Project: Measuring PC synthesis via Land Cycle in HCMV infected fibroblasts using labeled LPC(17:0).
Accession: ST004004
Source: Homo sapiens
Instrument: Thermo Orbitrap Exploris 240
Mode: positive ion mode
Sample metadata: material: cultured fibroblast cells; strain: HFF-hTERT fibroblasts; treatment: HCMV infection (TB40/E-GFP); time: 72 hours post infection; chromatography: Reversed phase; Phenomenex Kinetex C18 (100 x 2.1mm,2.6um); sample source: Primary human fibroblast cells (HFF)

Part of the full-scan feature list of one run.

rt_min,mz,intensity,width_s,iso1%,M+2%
10.61,998.8750,5.5e5,13,69,-
10.61,920.8277,3.9e5,11,66,-
10.61,1452.9963,2.3e5,11,-,-
10.61,1004.9216,1.9e5,10,84,27
10.61,1001.8931,1.8e5,9,-,-
10.61,1473.9747,1.4e5,11,89,64
10.61,984.8601,1.3e5,8,85,-
10.61,925.7826,1.1e5,9,71,-
10.62,1447.0371,6.0e5,9,94,-
10.62,974.8163,2.4e5,6,80,25
10.62,895.6787,1.0e5,6,-,-
10.64,890.7236,6.5e5,6,62,20
10.64,1000.8880,3.0e5,9,-,-
10.64,1451.9925,2.6e5,9,-,-
10.64,1454.0009,1.4e5,9,49,-
10.65,1449.0435,2.2e5,9,36,-
10.66,660.5698,1.7e5,5,48,36
10.68,896.7927,2.2e5,10,56,29
10.68,680.5885,1.4e5,47,-,-
10.68,716.6768,1.3e5,77,-,-
10.69,427.1727,1.4e5,103,-,-
10.69,885.7637,1.3e5,6,142,-
10.69,906.7187,1.1e5,7,60,-
10.70,790.6921,3.6e5,9,48,-
10.70,874.7866,2.7e5,8,54,-
10.70,980.8847,1.3e5,7,56,-
10.70,949.8625,1.0e5,18,72,-
10.75,481.4251,3.4e5,7,-,-
10.75,1142.3673,2.6e5,4,88,81
10.75,1473.0516,1.9e5,11,80,-
10.75,812.7335,1.1e5,4,60,-
10.76,810.7546,9.2e5,7,55,13
10.76,565.5190,5.4e5,6,38,-
10.76,672.6246,1.9e5,67,25,-
10.77,1276.3533,7.0e5,4,120,-
10.77,890.7804,6.9e5,11,57,-
10.77,453.3938,5.5e5,7,32,-
10.77,827.6349,4.6e5,6,52,18
10.77,775.6212,4.5e5,6,60,26
10.77,593.5505,2.7e5,6,48,-
10.77,737.6657,2.4e5,5,51,-
10.77,817.6063,1.4e5,5,42,47
10.77,844.6253,1.3e5,6,46,-
10.77,769.7101,1.2e5,8,31,-
10.77,896.7391,1.1e5,8,-,-
10.77,924.8230,1.1e5,8,56,-
10.78,781.7033,8.3e5,7,-,-
10.78,537.4876,5.7e5,5,35,-
10.78,509.4564,4.3e5,6,39,-
10.78,1496.3057,3.1e5,4,86,43
10.78,1491.3489,2.8e5,4,105,53
10.78,726.6968,1.4e5,6,-,-
10.78,482.4287,1.1e5,7,-,-
10.78,895.6223,1.1e5,5,48,-
10.78,731.6525,9.8e4,6,-,-
10.79,736.7543,1.9e5,6,51,-
10.81,866.7231,1.8e5,8,72,-
10.82,778.6921,3.2e5,11,48,-
10.82,816.7078,2.5e5,6,51,-
10.82,745.6316,2.3e5,7,51,-
10.82,862.7862,2.3e5,8,55,-
10.82,922.7553,1.4e5,10,-,-
10.82,900.8023,1.1e5,7,-,-
10.83,974.8741,3.1e5,13,56,-
10.84,892.7941,3.4e5,9,61,-
10.85,921.7509,2.0e5,12,-,-
10.87,950.8399,1.2e5,6,61,33
10.88,916.7966,9.0e5,13,66,-
10.88,780.7078,7.8e5,8,-,-
10.88,864.8015,5.4e5,7,62,-
10.88,1000.8902,4.5e5,12,64,-
10.88,727.6844,2.8e5,42,64,23
10.88,805.7128,2.7e5,43,-,-
10.88,889.8064,2.5e5,43,-,-
10.88,1176.9949,2.3e5,17,-,-
10.88,1450.0545,1.4e5,9,43,-
10.88,1006.8997,1.2e5,10,63,-
10.88,986.8744,1.2e5,11,60,-
10.88,1261.0901,1.2e5,9,103,-
10.89,785.6633,1.5e5,7,57,-
10.91,771.6473,3.1e5,6,53,-
10.91,1177.9992,1.9e5,16,-,-
10.91,844.7755,1.3e5,5,51,-
10.91,1191.0123,1.2e5,21,-,-
10.91,922.8416,1.1e5,8,68,-
10.92,850.7861,1.0e6,6,67,-
10.92,934.7851,5.7e5,4,76,24
10.92,804.7098,4.3e5,42,-,-
10.92,919.7503,3.8e5,4,-,-
10.92,888.8036,3.7e5,35,-,-
10.92,920.7658,2.9e5,4,45,46
10.92,913.6674,2.7e5,5,65,21
10.92,970.8278,2.7e5,5,67,-
10.92,948.8023,2.6e5,4,79,34
10.92,836.7706,2.6e5,6,59,-
10.92,1002.9027,2.1e5,10,41,-
10.92,950.8731,1.6e5,6,-,-
10.92,808.7402,1.6e5,6,58,-
10.92,699.6318,1.5e5,10,-,-
10.92,822.7548,1.2e5,6,49,-
10.92,1054.9232,1.1e5,4,83,-
10.92,956.8009,1.0e5,16,59,-
10.92,550.3526,1.0e5,18,-,-
10.92,786.7551,9.8e4,9,54,-
10.93,918.8091,4.2e5,11,-,-
10.93,809.6668,1.8e5,66,-,-
10.93,975.7828,1.0e5,4,-,-
10.94,940.8175,5.6e5,6,64,23
10.94,866.7806,3.0e5,6,63,21
10.94,1024.9117,2.1e5,5,68,-
10.96,847.8227,1.3e5,5,54,-
10.96,945.7725,1.3e5,6,53,-
10.97,951.8778,9.7e4,6,-,-
10.98,502.3528,1.6e5,79,-,-
10.99,842.7235,5.9e5,5,58,17
10.99,926.8171,3.2e5,4,63,21
10.99,1045.8047,3.0e5,12,-,-
10.99,1475.0668,2.5e5,6,86,45
10.99,880.7392,1.7e5,5,66,-
10.99,908.7331,1.6e5,5,67,-
10.99,1179.0091,1.5e5,21,78,-
10.99,982.8184,1.3e5,16,-,-
10.99,847.6792,1.2e5,5,52,-
10.99,654.6398,1.1e5,18,-,-
10.99,750.7704,1.0e5,4,34,-
10.99,1480.0231,9.5e4,14,120,-
11.00,862.7858,1.8e5,10,-,-
11.02,797.6633,3.4e5,8,52,17
11.03,700.6276,5.0e5,6,41,8
11.03,784.7213,2.5e5,6,50,18
11.03,683.6004,1.6e5,6,-,-
11.04,876.8017,9.0e5,9,60,-
11.04,1217.3869,1.3e5,4,118,73
11.04,1216.3863,1.1e5,4,-,-
11.05,960.7076,7.6e5,11,68,-
11.05,892.7965,7.2e5,6,59,-
11.05,1350.3723,4.8e5,4,134,-
11.05,977.8932,2.2e5,6,35,-
11.05,965.6624,2.0e5,11,75,30
11.06,897.7503,1.7e5,6,78,-
11.08,1044.8016,3.8e5,11,-,-
11.08,976.8903,3.0e5,6,-,-
11.08,535.3969,1.4e5,123,-,-
11.08,561.5607,1.4e5,12,41,-
11.08,1046.8089,1.2e5,11,-,-
11.11,862.3936,1.7e5,6,81,50
11.11,578.5872,1.2e5,13,-,-
11.11,860.7722,1.2e5,11,58,-
11.13,902.8176,9.0e5,8,67,-
11.13,939.8170,2.7e5,9,-,-
11.13,865.8048,2.4e5,11,-,-
11.13,910.7846,2.1e5,6,48,-
11.14,988.8895,1.3e5,5,-,-
11.15,873.6943,6.2e5,5,65,21
11.15,823.6793,3.0e5,6,53,-
11.17,918.8122,1.0e6,7,63,24
11.17,1002.9057,4.2e5,6,67,30
11.17,781.7112,3.3e5,10,-,-
11.17,924.7676,1.4e5,6,47,-
11.17,460.3057,9.9e4,40,-,-
11.18,924.8255,1.1e5,3,-,-
11.18,989.8936,1.1e5,4,34,-
11.18,471.2141,1.1e5,84,-,-
11.20,764.7849,9.7e4,4,-,-
11.21,770.6769,4.6e5,84,50,-
11.21,957.6675,2.9e5,4,45,-
11.21,877.7285,1.9e5,3,70,-
11.21,1138.3204,1.5e5,4,106,-
11.21,733.6560,1.1e5,26,-,-
11.21,946.8416,1.0e5,11,60,-
11.21,592.4630,9.7e4,35,-,-
11.22,967.6977,6.2e5,5,65,32
11.22,984.6874,2.6e5,5,75,-
11.22,593.5502,1.8e5,5,40,-
11.22,1219.0437,1.5e5,16,-,-
11.22,419.2621,1.5e5,11,-,-
11.22,1035.6848,1.4e5,6,79,-
11.22,542.4262,1.4e5,12,-,-
11.22,464.2642,1.2e5,38,-,-
11.22,803.6523,1.2e5,6,-,-
11.22,599.5028,1.2e5,4,-,-
11.22,279.0932,1.2e5,11,-,-
11.23,1776.4305,3.4e5,4,115,99
11.23,908.7708,3.3e5,5,72,-
11.23,597.4877,1.8e5,4,-,-
11.23,299.0617,1.0e5,6,-,-
11.23,765.6972,1.0e5,4,-,-
11.24,806.7233,8.5e5,7,49,-
11.24,810.7571,7.8e5,6,49,12
11.24,838.7858,6.4e5,6,60,21
11.24,1771.4760,3.2e5,4,98,63
11.24,976.8326,3.0e5,6,64,-
11.24,481.4251,3.0e5,5,42,-
11.24,1205.0271,2.8e5,18,103,-
11.24,1665.4044,2.7e5,4,-,-
11.24,509.4563,2.7e5,6,-,-
11.24,537.4873,2.4e5,5,25,-
11.24,565.5190,2.1e5,4,32,-
11.24,466.2588,1.8e5,25,-,-
11.24,1664.4005,1.6e5,4,-,-
